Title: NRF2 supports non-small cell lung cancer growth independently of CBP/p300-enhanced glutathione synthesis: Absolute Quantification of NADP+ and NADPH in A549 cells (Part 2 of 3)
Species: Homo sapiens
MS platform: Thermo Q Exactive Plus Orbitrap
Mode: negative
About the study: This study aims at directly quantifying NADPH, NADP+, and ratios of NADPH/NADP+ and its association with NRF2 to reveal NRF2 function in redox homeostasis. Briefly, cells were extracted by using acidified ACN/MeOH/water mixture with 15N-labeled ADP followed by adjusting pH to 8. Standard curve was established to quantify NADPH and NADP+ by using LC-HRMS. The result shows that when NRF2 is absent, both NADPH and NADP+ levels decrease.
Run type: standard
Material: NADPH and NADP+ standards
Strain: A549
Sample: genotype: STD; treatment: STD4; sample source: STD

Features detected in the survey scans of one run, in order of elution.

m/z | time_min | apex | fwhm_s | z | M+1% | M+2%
174.059 | 0.57 | 3.9e4 | 7 | - | - | -
264.946 | 0.57 | 3.5e4 | 6 | - | - | -
580.957 | 0.57 | 3.3e4 | 3 | - | - | -
336.965 | 0.57 | 2.9e4 | 2 | - | - | -
209.046 | 0.57 | 2.6e4 | 2 | - | - | -
76.970 | 0.57 | 3.5e5 | 2 | - | - | -
265.996 | 0.57 | 1.2e5 | 11 | - | - | -
337.206 | 0.57 | 6.6e4 | 2 | - | - | -
404.150 | 0.57 | 6.3e4 | 6 | - | - | -
169.977 | 0.57 | 4.9e4 | 13 | - | - | -
369.301 | 0.57 | 4.6e4 | 2 | - | - | -
363.221 | 0.57 | 4.3e4 | 1 | - | - | -
419.281 | 0.57 | 3.5e4 | 8 | - | - | -
159.893 | 0.57 | 2.6e4 | 3 | - | - | -
130.087 | 0.58 | 2.8e4 | 3 | - | - | -
160.008 | 0.58 | 2.6e4 | 4 | - | - | -
323.190 | 0.59 | 4.9e4 | 2 | - | - | -
405.224 | 0.59 | 4.6e4 | 2 | - | - | -
150.002 | 0.59 | 4.5e4 | 21 | - | - | -
211.065 | 0.59 | 3.4e4 | 3 | - | - | -
94.981 | 0.59 | 9.3e5 | 23 | - | - | -
172.081 | 0.59 | 5.4e5 | 10 | - | - | -
492.991 | 0.59 | 1.1e5 | 9 | - | - | -
668.925 | 0.59 | 3.6e4 | 2 | - | - | -
339.200 | 0.60 | 8.1e5 | 2 | 1 | 19 | 6
311.296 | 0.60 | 3.4e5 | 2 | 1 | 19 | -
382.013 | 0.60 | 1.3e5 | 16 | - | - | -
344.244 | 0.60 | 7.8e4 | 2 | - | - | -
335.190 | 0.60 | 6.9e4 | 2 | - | - | -
141.028 | 0.60 | 5.6e4 | 9 | - | - | -
182.013 | 0.60 | 5.1e4 | 9 | - | - | -
341.270 | 0.60 | 3.7e4 | 3 | - | - | -
132.996 | 0.60 | 3.2e4 | 4 | - | - | -
203.030 | 0.60 | 3.0e4 | 7 | - | - | -
294.180 | 0.60 | 3.0e4 | 6 | - | - | -
433.141 | 0.60 | 1.9e5 | 2 | 1 | 27 | -
217.020 | 0.60 | 8.9e4 | 7 | - | - | -
272.013 | 0.60 | 4.6e4 | 10 | - | - | -
191.035 | 0.60 | 4.2e4 | 6 | - | - | -
494.302 | 0.60 | 3.3e4 | 6 | - | - | -
